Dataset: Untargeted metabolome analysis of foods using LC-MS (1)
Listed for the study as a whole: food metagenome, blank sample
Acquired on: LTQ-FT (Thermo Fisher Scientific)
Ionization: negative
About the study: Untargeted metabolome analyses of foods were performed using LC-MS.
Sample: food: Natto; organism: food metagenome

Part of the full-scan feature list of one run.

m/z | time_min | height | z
1012.440 | 38.42 | 7.5e4 | 1
738.384 | 38.42 | 6.0e4 | -
798.402 | 38.45 | 9.0e4 | -
784.357 | 38.45 | 7.2e4 | -
563.235 | 38.52 | 2.9e5 | 1
881.318 | 38.52 | 8.2e4 | -
649.284 | 38.52 | 8.0e4 | 1
1121.565 | 38.54 | 1.5e5 | 1
667.310 | 38.54 | 9.3e4 | 1
613.827 | 38.54 | 9.0e4 | -
1069.498 | 38.54 | 7.9e4 | 1
1110.534 | 38.54 | 7.0e4 | 1
684.321 | 38.54 | 6.6e4 | -
846.462 | 38.57 | 2.2e5 | 1
889.425 | 38.57 | 9.2e4 | 1
714.369 | 38.59 | 1.4e5 | 1
854.501 | 38.59 | 7.5e4 | 1
1096.485 | 38.59 | 6.5e4 | 1
690.571 | 38.59 | 6.4e4 | -
875.452 | 38.62 | 7.0e4 | 1
742.411 | 38.62 | 6.5e4 | -
690.559 | 38.64 | 8.5e4 | -
946.403 | 38.64 | 5.9e4 | 1
621.257 | 38.67 | 9.0e4 | 1
843.448 | 38.67 | 7.7e4 | 1
739.210 | 38.67 | 6.4e4 | 1
785.215 | 38.70 | 3.0e5 | 1
778.872 | 38.70 | 1.7e5 | 2
357.215 | 38.70 | 1.5e5 | 1
431.193 | 38.70 | 1.1e5 | 1
661.357 | 38.70 | 7.9e4 | 1
828.410 | 38.70 | 6.0e4 | -
406.235 | 38.72 | 1.5e5 | 1
915.445 | 38.72 | 1.2e5 | -
690.549 | 38.72 | 9.4e4 | -
714.419 | 38.72 | 8.4e4 | 1
969.456 | 38.72 | 5.6e4 | -
941.460 | 38.75 | 1.9e5 | 1
709.306 | 38.75 | 1.6e5 | 1
527.309 | 38.75 | 9.5e4 | -
613.818 | 38.75 | 7.9e4 | -
735.467 | 38.75 | 6.4e4 | 1
530.247 | 38.78 | 1.6e5 | 1
663.300 | 38.78 | 1.0e5 | 1
758.359 | 38.78 | 7.1e4 | -
556.336 | 38.78 | 6.6e4 | 1
657.456 | 38.81 | 2.8e5 | 1
328.224 | 38.81 | 2.7e5 | 1
1056.488 | 38.81 | 2.3e5 | 1
713.384 | 38.81 | 1.8e5 | -
659.435 | 38.81 | 8.3e4 | 1
462.236 | 38.81 | 7.6e4 | 1
715.379 | 38.81 | 6.2e4 | 1
1334.562 | 38.84 | 2.7e5 | 1
573.290 | 38.84 | 2.3e5 | 1
666.776 | 38.84 | 1.3e5 | -
789.188 | 38.84 | 6.7e4 | -
441.178 | 38.84 | 6.6e4 | -
1107.550 | 38.84 | 6.5e4 | -
399.262 | 38.86 | 1.2e5 | 1
371.230 | 38.86 | 9.5e4 | 1
927.517 | 38.86 | 7.1e4 | -
728.493 | 38.86 | 6.1e4 | 1
552.433 | 38.86 | 5.8e4 | -
686.232 | 38.89 | 1.6e5 | -
702.347 | 38.89 | 1.1e5 | -
1147.567 | 38.89 | 1.1e5 | 1
690.524 | 38.89 | 8.9e4 | -
552.423 | 38.89 | 5.8e4 | -
661.247 | 38.92 | 1.9e5 | 1
1039.546 | 38.92 | 1.6e5 | 1
868.480 | 38.92 | 1.2e5 | 1
788.395 | 38.95 | 2.4e5 | 1
631.257 | 38.95 | 1.5e5 | -
679.368 | 38.95 | 1.5e5 | 1
443.251 | 38.95 | 1.4e5 | 1
823.308 | 38.95 | 6.3e4 | -
884.464 | 38.97 | 8.9e4 | 1
225.114 | 38.97 | 5.7e4 | -
414.167 | 39.00 | 2.4e5 | 1
613.814 | 39.00 | 8.7e4 | -
421.210 | 39.00 | 8.2e4 | 1
391.199 | 39.02 | 2.4e5 | 1
696.358 | 39.02 | 1.1e5 | 1
225.113 | 39.02 | 5.9e4 | -
330.204 | 39.05 | 2.0e5 | 1
630.242 | 39.05 | 1.5e5 | -
528.304 | 39.05 | 8.9e4 | 1
1133.495 | 39.05 | 7.8e4 | 1
722.409 | 39.05 | 6.4e4 | 1
782.443 | 39.05 | 5.7e4 | -
1013.569 | 39.07 | 9.2e4 | 1
661.414 | 39.07 | 8.6e4 | 1
1010.518 | 39.10 | 1.6e5 | 1
552.454 | 39.10 | 6.4e4 | -
642.383 | 39.13 | 6.7e4 | 1
999.409 | 39.16 | 2.9e5 | 1
656.326 | 39.16 | 1.1e5 | 1
600.325 | 39.16 | 9.5e4 | 1
463.220 | 39.16 | 8.8e4 | 1
